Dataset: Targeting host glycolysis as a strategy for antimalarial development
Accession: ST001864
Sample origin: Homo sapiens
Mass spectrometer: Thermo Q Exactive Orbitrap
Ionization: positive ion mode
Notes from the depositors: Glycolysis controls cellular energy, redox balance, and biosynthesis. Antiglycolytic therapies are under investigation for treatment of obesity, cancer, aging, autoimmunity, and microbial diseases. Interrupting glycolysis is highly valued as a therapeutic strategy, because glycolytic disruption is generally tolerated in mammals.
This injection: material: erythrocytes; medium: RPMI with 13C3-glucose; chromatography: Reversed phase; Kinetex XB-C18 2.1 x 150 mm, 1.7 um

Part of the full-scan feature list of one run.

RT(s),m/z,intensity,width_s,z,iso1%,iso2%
25,120.045,5.2e4,26,-,-,-
26,142.123,5.8e4,7,-,-,-
26,151.087,5.2e4,13,-,-,-
27,103.059,5.1e4,6,-,-,-
28,90.508,5.3e4,7,-,-,-
28,142.098,5.0e4,7,-,-,-
28,117.074,4.7e4,11,-,-,-
28,79.029,8.0e4,5,-,-,-
29,157.086,5.9e4,20,-,-,-
29,159.102,5.1e4,9,-,-,-
30,100.113,7.3e4,5,-,-,-
30,145.104,5.8e4,7,-,-,-
30,169.061,5.6e4,20,-,-,-
31,111.040,9.6e4,9,-,-,-
31,165.127,5.3e4,9,-,-,-
32,286.958,5.2e4,10,-,-,-
32,175.112,4.7e4,4,-,-,-
33,192.138,5.1e4,8,-,-,-
34,223.988,5.9e4,11,-,-,-
35,100.080,5.7e4,24,-,-,-
35,149.091,5.5e4,6,-,-,-
37,245.078,7.2e4,26,-,-,-
37,79.520,6.4e4,28,-,-,-
37,149.045,5.9e4,17,-,-,-
37,329.005,5.6e4,4,-,-,-
37,87.064,4.9e4,5,-,-,-
38,85.040,6.1e4,39,-,-,-
39,79.014,8.1e4,4,-,-,-
40,191.179,6.2e4,8,-,-,-
40,172.133,5.8e4,28,-,-,-
40,150.055,5.7e4,18,-,-,-
40,186.112,5.1e4,25,-,-,-
40,82.538,4.6e4,6,-,-,-
40,233.078,1.8e5,43,-,-,-
40,131.123,6.5e4,8,-,-,-
40,131.070,6.0e4,18,-,-,-
40,195.949,4.9e4,7,-,-,-
40,350.117,4.6e4,5,-,-,-
41,136.953,1.0e5,39,-,-,-
41,145.954,7.5e4,21,-,-,-
41,169.159,6.9e4,31,-,-,-
41,86.033,6.8e4,26,-,-,-
41,183.174,6.3e4,27,-,-,-
41,142.098,6.2e4,18,-,-,-
41,101.097,5.8e4,44,-,-,-
41,175.112,5.0e4,6,-,-,-
41,156.077,5.0e4,12,-,-,-
41,126.956,4.9e4,5,-,-,-
42,178.058,5.9e4,16,-,-,-
42,167.056,5.9e4,15,-,-,-
42,140.986,5.2e4,5,-,-,-
43,118.968,5.5e4,8,-,-,-
44,129.055,8.5e4,42,-,-,-
44,213.142,5.5e4,22,-,-,-
44,151.087,4.5e4,3,-,-,-
45,261.110,1.2e5,39,-,-,-
45,236.209,5.8e4,12,-,-,-
45,377.262,5.2e4,5,-,-,-
45,139.018,9.1e4,37,-,-,-
45,182.029,5.5e4,24,-,-,-
45,197.190,4.5e4,4,-,-,-
46,71.086,5.2e4,10,-,-,-
47,219.195,5.7e4,7,-,-,-
47,308.091,5.4e4,7,-,-,-
47,205.195,4.9e4,5,-,-,-
47,120.045,5.4e4,17,-,-,-
48,125.964,7.2e4,37,-,-,-
48,146.980,6.8e4,49,-,-,-
48,108.045,5.8e4,33,-,-,-
48,191.179,5.7e4,9,-,-,-
48,155.118,5.7e4,19,-,-,-
49,150.055,5.8e4,12,-,-,-
50,131.123,7.1e4,10,-,-,-
50,167.056,6.4e4,5,-,-,-
51,211.206,5.5e4,18,-,-,-
51,117.074,5.3e4,12,-,-,-
52,109.020,8.4e4,37,-,-,-
52,131.107,4.9e4,7,-,-,-
53,190.050,6.4e4,12,-,-,-
53,192.138,5.6e4,10,-,-,-
53,186.981,1.9e5,53,-,-,-
53,217.957,1.7e5,43,-,-,-
53,140.996,9.4e4,51,-,-,-
53,116.002,7.9e4,43,-,-,-
53,324.217,6.5e4,6,-,-,-
53,157.086,6.4e4,8,-,-,-
53,81.053,6.1e4,17,-,-,-
53,162.055,5.4e4,7,-,-,-
54,209.190,6.0e4,7,-,-,-
54,142.050,5.5e4,7,-,-,-
54,100.113,5.0e4,4,-,-,-
55,131.070,5.5e4,3,-,-,-
57,140.071,1.3e5,9,-,-,-
57,111.040,1.0e5,22,-,-,-
57,156.991,9.9e4,50,-,-,-
57,133.975,7.4e4,40,-,-,-
57,169.061,6.5e4,14,-,-,-
57,87.005,6.8e4,16,-,-,-
57,125.043,5.3e4,6,-,-,-
58,118.943,1.1e5,44,-,-,-
58,140.962,6.1e4,4,-,-,-
59,155.974,1.2e5,44,-,-,-
59,90.948,1.1e5,40,-,-,-
59,79.026,1.1e5,18,-,-,-
60,89.507,9.5e4,38,-,-,-
61,163.965,1.1e5,37,-,-,-
61,161.012,8.4e4,41,-,-,-
61,154.586,1.8e5,3,-,-,-
62,186.634,2.0e5,5,-,-,-
62,255.939,1.9e5,3,-,-,-
62,158.012,1.9e5,3,-,-,-
62,143.959,1.9e5,48,-,-,-
62,147.014,1.7e5,3,-,-,-
62,195.061,1.6e5,3,-,-,-
62,147.025,1.5e5,3,-,-,-
62,134.996,1.5e5,3,-,-,-
62,65.074,1.5e5,3,-,-,-
62,176.022,1.4e5,3,-,-,-
62,168.051,1.3e5,3,-,-,-
62,179.022,1.2e5,3,-,-,-
62,74.063,1.0e5,26,-,-,-
63,132.051,1.9e5,4,-,-,-
63,193.082,1.9e5,3,-,-,-
63,171.043,1.9e5,5,-,-,-
63,256.015,1.8e5,3,-,-,-
63,293.971,1.8e5,3,-,-,-
63,288.955,1.8e5,3,-,-,-
63,214.005,1.8e5,3,-,-,-
63,287.959,1.7e5,3,-,-,-
63,115.012,1.7e5,4,-,-,-
63,89.546,1.7e5,3,-,-,-
63,190.989,1.7e5,3,-,-,-
63,277.025,1.7e5,3,-,-,-
63,257.977,1.7e5,4,-,-,-
63,78.082,1.7e5,5,-,-,-
63,160.028,1.7e5,3,-,-,-
63,204.051,1.6e5,3,-,-,-
63,227.066,1.5e5,3,-,-,-
63,190.020,1.4e5,3,-,-,-
63,115.123,1.4e5,4,-,-,-
63,92.542,1.3e5,6,-,-,-
63,89.108,1.3e5,8,-,-,-
63,159.149,1.3e5,3,-,-,-
63,245.995,1.3e5,3,-,-,-
63,244.165,1.1e5,4,-,-,-
63,98.097,1.4e5,3,-,-,-
63,234.961,1.2e5,4,-,-,-
64,173.078,1.2e5,6,-,-,-
65,171.099,2.0e5,6,-,-,-
65,502.834,1.2e5,3,-,-,-
65,193.062,8.5e4,4,-,-,-
65,350.885,1.8e5,3,-,-,-
65,486.860,1.6e5,3,-,-,-
65,223.054,1.5e5,3,-,-,-
65,418.873,1.4e5,3,-,-,-
65,336.908,1.2e5,3,-,-,-
66,576.842,2.0e5,3,-,-,-
66,340.932,1.6e5,3,-,-,-
66,129.052,1.2e5,5,-,-,-
66,135.003,1.2e5,4,-,-,-
66,594.813,1.2e5,3,-,-,-
67,169.095,2.0e5,5,-,-,-
67,237.146,2.0e5,7,-,-,-
67,708.725,2.0e5,3,-,-,-
67,488.789,1.9e5,3,-,-,-
67,191.077,1.9e5,4,-,-,-
67,542.800,1.8e5,3,-,-,-
67,828.726,1.7e5,3,-,-,-
67,678.774,1.6e5,3,-,-,-
67,694.748,1.5e5,3,-,-,-
67,610.788,1.5e5,3,-,-,-
67,526.826,1.5e5,3,-,-,-
67,309.203,1.3e5,6,-,-,-
67,329.010,1.3e5,3,-,-,-
67,188.052,1.2e5,5,-,-,-
67,79.990,1.1e5,4,-,-,-
67,106.027,1.1e5,3,-,-,-
67,185.115,1.0e5,3,-,-,-
67,102.999,9.4e4,3,-,-,-
67,343.025,8.9e4,3,-,-,-
67,358.999,1.9e5,3,-,-,-
67,336.843,1.9e5,3,-,-,-
67,616.808,1.4e5,3,-,-,-
67,666.823,1.2e5,3,-,-,-
67,514.875,1.2e5,3,-,-,-
67,185.069,1.0e5,3,-,-,-
68,834.746,1.8e5,4,-,-,-
68,319.113,1.6e5,6,-,-,-
68,374.973,1.5e5,3,-,-,-
68,201.089,1.2e5,4,-,-,-
68,205.155,1.1e5,3,-,-,-
69,171.053,1.9e5,4,-,-,-
69,302.925,1.5e5,3,-,-,-
69,768.758,1.3e5,3,-,-,-
69,176.936,1.0e5,3,-,-,-
70,153.100,1.9e5,6,-,-,-
70,201.016,1.6e5,4,-,-,-
70,138.032,1.4e5,6,-,-,-
77,76.040,1.9e5,4,-,-,-
77,437.252,1.6e5,4,-,-,-
77,279.048,1.5e5,6,-,-,-
77,146.165,2.0e5,13,-,-,-
77,207.014,1.8e5,3,-,-,-
78,144.081,1.4e5,4,-,-,-
80,129.490,2.0e5,8,-,-,-
82,388.072,1.3e5,7,-,-,-
82,255.963,1.3e5,8,-,-,-
82,390.064,1.5e5,9,-,-,-
82,254.964,1.4e5,9,-,-,-
83,176.989,1.9e5,6,-,-,-
83,219.972,1.2e5,8,-,-,-
84,129.102,1.9e5,6,-,-,-
84,155.492,1.9e5,9,-,-,-
84,236.973,1.8e5,7,-,-,-
84,152.054,1.5e5,4,-,-,-
84,134.979,1.8e5,7,-,-,-
85,263.954,2.0e5,12,-,-,-
85,218.957,1.8e5,8,-,-,-
85,176.969,1.8e5,9,-,-,-
85,157.083,1.3e5,6,-,-,-
87,173.078,8.9e4,11,-,-,-
89,65.002,1.8e5,16,-,-,-
89,69.045,1.5e5,6,-,-,-
89,167.954,1.7e5,6,-,-,-
90,292.959,1.5e5,5,-,-,-
93,221.973,1.4e5,4,-,-,-
94,180.946,1.3e5,12,-,-,-
94,181.944,1.0e5,13,-,-,-
94,261.088,8.0e4,3,-,-,-
95,191.977,1.2e5,4,-,-,-
95,198.957,7.4e4,4,-,-,-
97,76.022,2.0e5,6,-,-,-
97,140.070,1.7e5,10,-,-,-
98,141.102,1.0e5,6,-,-,-
98,364.010,8.3e4,5,-,-,-
99,173.523,1.9e5,3,-,-,-
99,98.513,1.9e5,11,-,-,-
99,142.032,2.0e5,4,-,-,-
99,668.085,2.0e5,5,1,54,-
99,139.021,1.9e5,8,-,-,-
99,245.059,1.8e5,6,-,-,-
99,324.412,1.7e5,6,-,-,-
99,637.156,9.6e4,6,-,-,-
99,68.352,8.2e4,4,-,-,-
99,132.115,6.8e4,8,-,-,-
99,361.002,6.3e4,4,-,-,-
100,597.217,1.9e5,2,-,-,-
100,340.081,1.6e5,6,-,-,-
100,285.014,7.4e4,6,-,-,-
100,253.005,6.2e4,4,-,-,-
101,147.044,2.0e5,9,-,-,-
101,546.189,1.9e5,4,-,-,-
101,133.101,1.7e5,5,-,-,-
101,262.128,1.0e5,11,-,-,-
101,350.101,1.6e5,11,-,-,-
102,311.996,1.8e5,5,-,-,-
102,251.201,5.1e4,8,-,-,-
102,222.971,1.9e5,6,-,-,-
102,152.951,8.6e4,6,-,-,-
102,188.023,8.0e4,6,-,-,-
102,193.002,6.2e4,7,-,-,-
103,157.042,1.9e5,11,-,-,-
103,208.980,5.7e4,11,-,-,-
103,171.101,4.6e4,4,-,-,-
104,207.000,1.5e5,5,-,-,-
104,219.017,1.4e5,5,-,-,-
104,144.081,7.8e4,21,-,-,-
104,167.143,6.2e4,4,-,-,-
104,107.999,1.8e5,4,-,-,-
104,166.995,5.7e4,5,-,-,-
104,223.118,4.5e4,4,-,-,-
105,330.058,1.3e5,6,-,-,-
105,134.956,1.3e5,20,-,-,-
105,170.081,8.0e4,4,-,-,-
105,158.042,6.8e4,9,-,-,-
105,215.125,5.9e4,8,-,-,-
105,261.088,5.1e4,9,-,-,-
105,225.185,4.3e4,6,-,-,-
106,235.169,1.2e5,7,-,-,-
106,156.138,5.6e4,7,-,-,-
106,172.097,5.2e4,6,-,-,-
106,470.143,1.6e5,3,-,-,-
106,185.092,1.3e5,7,-,-,-
106,193.143,5.9e4,20,-,-,-
106,71.061,4.6e4,9,-,-,-
107,132.097,1.9e5,15,-,-,-
107,148.097,6.2e4,6,-,-,-
107,168.065,5.5e4,5,-,-,-
107,230.158,5.1e4,4,-,-,-
107,174.112,4.5e4,6,-,-,-
107,419.315,8.2e4,12,-,-,-
107,168.962,7.8e4,9,-,-,-
107,151.075,7.0e4,5,-,-,-
107,164.071,6.1e4,6,-,-,-
107,329.004,5.0e4,8,-,-,-
108,237.959,1.7e5,13,-,-,-
108,176.972,9.3e4,5,-,-,-
109,314.084,2.0e5,13,-,-,-
109,134.106,1.6e5,4,-,-,-
109,74.063,1.2e5,6,-,-,-
109,126.494,9.8e4,9,-,-,-
109,292.102,1.2e5,4,-,-,-
109,117.006,7.1e4,6,-,-,-
109,215.139,5.3e4,15,-,-,-
109,128.513,4.5e4,4,-,-,-
110,349.054,1.0e5,4,-,-,-
110,185.117,7.3e4,11,-,-,-
111,129.054,9.9e4,8,-,-,-
111,392.287,4.3e4,4,-,-,-
111,89.507,1.9e5,28,-,-,-
111,78.014,1.6e5,5,-,-,-
111,222.112,1.4e5,8,-,-,-
111,116.962,1.4e5,13,-,-,-
111,375.223,1.3e5,3,-,-,-
111,149.020,7.2e4,3,-,-,-
111,165.091,6.9e4,8,-,-,-
111,214.090,6.0e4,4,-,-,-
111,126.103,6.0e4,5,-,-,-
111,189.074,5.6e4,9,-,-,-
111,223.118,4.6e4,4,-,-,-
112,256.081,1.6e5,6,-,-,-
112,192.159,6.2e4,14,-,-,-
112,145.035,5.9e4,3,-,-,-
112,183.138,5.6e4,3,-,-,-
112,156.991,5.2e4,13,-,-,-
112,175.112,4.9e4,6,-,-,-
112,149.027,6.0e4,7,-,-,-
112,189.066,5.4e4,6,-,-,-
113,79.045,1.9e5,6,-,-,-
113,79.052,1.4e5,10,-,-,-
113,340.045,1.3e5,4,-,-,-
113,102.999,1.3e5,12,-,-,-
114,344.091,1.5e5,7,-,-,-
114,163.965,9.0e4,6,-,-,-
114,155.143,8.1e4,4,-,-,-
115,95.050,1.1e5,4,-,-,-
115,234.097,8.0e4,8,-,-,-
116,119.082,1.4e5,4,-,-,-
116,102.128,1.0e5,7,-,-,-
116,238.071,1.6e5,9,-,-,-
116,275.095,1.4e5,11,-,-,-
116,142.061,1.1e5,4,-,-,-
116,71.086,5.6e4,8,-,-,-
116,174.112,5.5e4,4,-,-,-
117,119.090,9.3e4,16,-,-,-
117,191.164,9.2e4,15,-,-,-
117,195.968,7.4e4,6,-,-,-
117,193.159,5.5e4,12,-,-,-
118,153.139,4.9e4,4,-,-,-
118,519.138,4.3e4,7,-,-,-
119,198.957,4.7e4,9,-,-,-
119,186.076,4.2e4,5,-,-,-
119,108.001,1.4e5,11,-,-,-
119,182.093,4.9e4,5,-,-,-
120,188.115,1.2e5,8,-,-,-
120,285.100,8.3e4,19,-,-,-
120,131.070,3.7e4,4,-,-,-
121,169.086,9.2e4,11,-,-,-
121,157.170,9.0e4,16,-,-,-
121,192.159,5.3e4,4,-,-,-
121,355.069,1.1e5,11,-,-,-
121,147.044,4.2e4,5,-,-,-
122,322.106,1.9e5,7,-,-,-
122,140.068,1.1e5,13,-,-,-
122,121.069,9.5e4,11,-,-,-
122,199.108,7.6e4,8,-,-,-
123,144.982,1.5e5,18,-,-,-
123,171.102,1.1e5,17,-,-,-
123,70.515,9.4e4,8,-,-,-
123,104.043,8.4e4,5,-,-,-
123,133.975,7.3e4,12,-,-,-
123,134.979,4.4e4,8,-,-,-
123,217.957,1.9e5,15,-,-,-
123,186.981,1.6e5,28,-,-,-
123,107.951,1.5e5,18,-,-,-
123,122.020,1.2e5,9,-,-,-
123,118.943,1.2e5,8,-,-,-
123,163.965,1.0e5,6,-,-,-
123,117.960,9.2e4,16,-,-,-
123,419.315,8.8e4,12,-,-,-
123,154.967,8.5e4,18,-,-,-
123,101.097,7.3e4,22,-,-,-
123,152.032,7.1e4,7,-,-,-
123,115.039,6.7e4,10,-,-,-
124,143.959,1.9e5,26,-,-,-
124,156.042,9.9e4,11,-,-,-
124,104.108,9.4e4,9,-,-,-
125,100.012,1.9e5,30,-,-,-
125,78.990,9.0e4,6,-,-,-
125,169.977,1.7e5,20,-,-,-
125,199.988,1.7e5,24,-,-,-
125,141.983,1.2e5,22,-,-,-
125,111.520,1.1e5,14,-,-,-
125,156.966,1.1e5,25,-,-,-
125,149.117,1.0e5,20,-,-,-
125,111.969,9.3e4,7,-,-,-
125,236.975,9.1e4,17,-,-,-
125,152.128,5.0e4,3,-,-,-
126,185.983,1.9e5,22,-,-,-
126,101.108,9.6e4,13,-,-,-
